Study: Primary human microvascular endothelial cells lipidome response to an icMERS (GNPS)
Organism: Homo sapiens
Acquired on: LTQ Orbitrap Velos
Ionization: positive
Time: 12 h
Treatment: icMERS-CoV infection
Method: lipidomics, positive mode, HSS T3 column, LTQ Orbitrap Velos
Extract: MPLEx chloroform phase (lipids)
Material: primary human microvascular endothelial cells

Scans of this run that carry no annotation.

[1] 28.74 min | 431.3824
244.1332:999 228.2071:609 173.0989:219 413.4616:174 227.1946:170 198.1891:150 209.1489:131 163.2118:104 181.1351:94 375.1841:94 191.1526:83 193.1599:74 175.1310:67 226.1607:65 272.2679:55 149.1114:54 414.3499:46 211.1746:42 273.2182:42 343.0637:40 386.3706:40 107.0984:40 242.9513:40 229.2467:29 147.1420:29 340.3555:28 245.0866:28 373.4261:25 389.3161:22 131.0791:22 305.3219:21 320.8365:20

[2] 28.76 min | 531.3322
475.2556:999 513.4438:584 446.3851:193 419.2680:190 473.4088:124 495.5767:113 514.3059:108 250.1766:53 457.3165:49 501.6718:47 485.5758:43 401.4358:43 471.5303:40 486.3990:39 512.3677:34 429.4174:33 335.3586:33 431.2576:32 417.6931:32 377.1025:32 454.4564:30 496.4947:30 475.9424:29 441.2925:29 468.3470:26 123.1149:26 516.3940:26 391.4554:25 443.2861:24 405.2457:24 358.9742:23 459.3987:22 447.3487:22 151.0933:21 458.4574:21 288.3330:21

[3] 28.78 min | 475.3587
458.3755:999 419.2684:324 457.5077:163 418.3318:77 417.4761:33 332.2780:23 325.3456:20

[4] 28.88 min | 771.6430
474.3359:999 753.5379:816 473.2986:746 754.4550:515 459.4844:294 659.6392:288 736.7918:260 726.7781:208 711.7264:201 284.2510:201 725.6500:196 184.1129:192 543.4888:184 465.5393:180 365.2725:176 227.2374:162 285.3571:160 692.7086:157 740.6545:132 632.6570:131 689.7086:128 515.3581:125 712.7623:124 673.6685:122 728.6872:121 682.7443:119 433.2554:118 690.7152:115 493.3692:109 638.8032:109 487.3864:105 727.6840:105 713.5277:104 299.3632:104 699.8578:103 599.5793:100

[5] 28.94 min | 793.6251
608.6865:999 775.5963:404 606.5764:282 776.6580:266 735.6955:214 607.6714:214 408.3596:209 717.4886:178 758.4937:175 773.8457:140 255.2569:137 784.7525:134 184.0529:132 652.7719:123 557.5701:119 671.5573:115 695.4565:114 699.5919:113 510.2537:109 590.9663:106 554.3226:104 757.6232:104 350.2667:103 338.4006:100 707.5280:93 520.5252:88 761.8148:84 627.0176:83 703.7599:81 762.8586:80 733.8574:74 683.9717:73 563.5446:72 708.7408:70 715.7795:69 568.8521:69

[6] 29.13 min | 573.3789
555.4948:999 564.5623:667 461.3709:352 515.5344:302 556.4789:233 517.4179:181 563.8786:141 510.4785:123 554.4254:118 460.3859:86 485.5231:76 537.4984:73 419.3855:71 516.7433:69 443.0758:69 527.5057:65 433.4150:63 513.4193:62 403.4470:61 281.2091:56 539.8548:53 545.5248:53 459.2188:53 514.4752:51 497.4125:49 528.7393:47 353.3104:45 211.1363:45 235.2094:44 424.4501:44 489.1874:43 543.5851:40 529.4532:40 373.3540:39 565.4352:39 205.1657:38

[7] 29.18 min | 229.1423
194.1977:999 211.2296:816 212.1804:639 193.2175:165 102.1324:73 160.8599:70 194.9878:65 156.0177:64 117.1319:64 141.1129:38 171.0871:36 119.0107:27 157.9981:27 130.0157:24 115.1085:22

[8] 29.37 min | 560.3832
403.2018:999 459.2643:937 515.3260:300 227.1998:102 309.2773:94 347.1385:91 421.3999:82 448.4103:68 228.2038:27 441.2534:25

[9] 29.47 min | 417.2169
361.1500:999 399.3063:230 363.2401:114 375.2227:74 319.1642:69 305.1077:53 400.2690:43 362.0627:40 295.2436:33 359.3431:25 286.2504:23 149.0739:22 291.2757:21 137.1257:21

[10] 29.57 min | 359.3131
191.1062:999 303.0774:320 149.0596:74 205.1214:69 201.1265:68 215.1426:52 296.3298:49 109.1009:39 341.2830:38 191.1771:35 135.0798:34 123.1160:34 189.1276:34 135.1165:29 121.1007:28 177.1637:26 111.1161:23 233.1538:22 175.1110:22 91.0541:21 149.1319:21 187.1106:21 95.0854:20

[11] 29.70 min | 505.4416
393.3412:999 281.2024:277 487.4849:157 488.3801:111 496.9962:62 351.3230:38 239.2491:26

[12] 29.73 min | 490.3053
378.1893:999 309.2774:681 377.1863:483 322.1273:424 321.1238:302 434.2499:111 233.1522:93 206.1606:88 234.1555:85 265.0618:84 205.1595:74 235.1593:68 135.0796:65 351.3237:62 123.0797:58 252.1673:56 266.0652:54 149.0946:47 210.1557:46 297.1084:45 123.1154:43 191.1450:43 95.0849:40 177.0865:40 105.8684:36 121.1000:35 295.2597:35 258.0723:33 473.7822:32

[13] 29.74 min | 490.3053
473.4038:999 434.3217:550 472.4275:173 433.4519:106 309.3740:94 455.3071:53 378.2319:47 377.3993:24

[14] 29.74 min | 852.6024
227.1998:999 199.1687:998 255.2312:155 171.1374:143 111.0436:24

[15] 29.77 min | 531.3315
419.1961:999 363.1639:278 475.2533:246 307.1077:88 213.0302:38 149.0567:35 269.0927:33 418.2233:33 417.2162:30 367.9425:29 392.2022:26 147.0159:24 307.0609:24 216.0293:24 453.4476:24 261.7595:23 199.2172:23

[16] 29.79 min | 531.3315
475.2569:999 513.4303:130 419.3036:92 474.4377:55 473.4655:32 514.3804:25

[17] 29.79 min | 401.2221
401.2224:999 345.1603:245 383.3289:46 311.2937:31 289.0981:12 365.3197:11 149.0593:8 312.2966:8 175.1117:7 95.0851:7 233.1165:6 300.3245:6 123.1164:5

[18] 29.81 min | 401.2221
345.1931:999 383.3688:744 365.3766:160 346.2311:149 384.2964:72 233.1953:69 355.4157:57 275.3179:40 149.1541:40 289.1948:36 271.3304:30 205.2538:27 217.2134:27 356.4052:25 299.3283:23 191.1749:22 341.1688:22 195.1566:22 247.3025:21 177.2066:21

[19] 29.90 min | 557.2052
539.9679:999 501.3011:120 183.2151:88 549.2305:81 538.5381:75 339.9828:67 497.5192:48 499.3257:45 521.4050:44 515.4277:35 522.5457:34 511.4656:29 471.4161:28 500.5160:27 548.3958:27 513.5377:25 427.3073:22 469.3863:21 445.3226:21

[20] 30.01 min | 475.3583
458.3505:999 419.2326:174 418.3517:36 332.2072:20

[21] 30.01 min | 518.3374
417.2174:999 473.2799:431 388.2102:356 462.2808:280 406.2135:263 444.2727:247 361.1554:187 405.2091:184 387.2069:125 518.3420:111 461.2744:63 404.2044:57 349.1466:37 332.1480:36 443.2711:36 331.1457:22

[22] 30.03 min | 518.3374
473.2451:999 462.2816:626 501.3169:204 461.3105:200 500.3443:162 444.3558:64 406.1895:44 483.3495:34 405.2468:32

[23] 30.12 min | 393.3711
393.3655:999 109.1008:605 123.1165:455 151.1477:289 95.0849:271 351.3609:232 281.2442:230 376.2583:218 137.1321:206 335.3291:179 97.1005:172 111.1164:120 121.1008:120 149.1320:102 165.1631:97 135.1164:86 191.1786:70 169.1196:68 127.1114:59 125.1320:58 107.0852:55 163.1476:55 375.3609:53 177.1631:50 309.2003:49 99.0797:48 149.0228:47 137.0957:46 150.0266:43 125.0953:42 136.0753:39 193.1951:36 242.2827:32 149.0592:32 113.0587:31 139.1118:31

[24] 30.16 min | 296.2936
278.3079:999 212.0969:702 240.2767:497 83.0369:416 279.2402:406 170.1253:329 226.2618:328 184.2371:251 251.2836:245 156.1460:204 169.1677:186 123.1476:156 193.1838:150 139.1089:138 254.2250:125 236.2298:122 109.1340:118 153.1917:117 165.1521:114 244.9644:106 137.1683:101 142.0990:98 222.2835:94 255.1907:93 212.8739:91 241.2711:84 126.1566:75 209.2006:67 98.0992:64 141.1350:56 260.1996:55 265.1966:55 179.1604:50

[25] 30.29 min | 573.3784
555.3517:999 461.3639:157 556.3481:147 287.3344:111 286.3260:103 517.4716:84 515.4390:78 485.3871:48 537.4387:47 499.4276:42 531.3991:41 426.2759:36 497.3646:30 538.3423:28 543.4428:26 528.3383:25 419.2750:21

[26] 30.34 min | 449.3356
431.3966:999 393.1659:118 391.4286:117 413.4925:116 389.3226:86 403.4228:61 165.1990:59 432.2949:48 375.3398:42 151.1353:37 349.2656:33 149.1205:32 109.1144:31 365.4243:31 321.3008:30 376.3556:29 379.3257:27 251.1904:27 177.1377:26 207.2446:26 347.3404:25 361.3803:23 253.2722:22 407.4035:22 309.3391:21 279.2708:21 307.3384:21 239.2272:20

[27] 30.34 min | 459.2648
347.1393:999 403.1978:845 403.2379:381 291.0770:377 402.2260:171 197.0356:84 459.2627:81 346.1639:80 149.0593:22 385.1895:22

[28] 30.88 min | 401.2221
345.1920:999 383.3667:261 365.3569:148 346.1772:90 355.4125:24 311.3531:21 253.1896:20

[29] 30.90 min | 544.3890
488.3761:999 526.4046:838 457.1760:612 527.3093:473 487.5010:192 431.3291:189 499.3173:145 432.3483:136 525.6058:132 481.0693:130 390.3393:129 509.4178:120 439.3919:116 463.4392:85 508.7401:85 427.3979:65 501.4605:64 429.9544:62 299.2330:59 383.2090:57 253.2831:49 516.6079:47 193.1705:46 484.4330:44 251.0965:42 355.2475:42 468.4332:42 500.4337:41 374.3240:39 423.3479:39 414.4662:38 137.0454:37 458.0130:36 309.2724:34 483.4813:34 306.2159:34

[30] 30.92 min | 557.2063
539.9492:999 339.9792:133 501.3906:125 538.6105:112 548.9720:81 183.1756:78 499.5237:52 549.6488:43 521.5587:39 522.4860:38 494.4579:35 497.4727:34 540.6678:33 548.2119:33 513.3945:28 435.3513:28 512.4060:28 473.3619:27 500.5946:26 389.4541:26 469.5538:24 427.2893:23 441.2900:23 455.3151:23
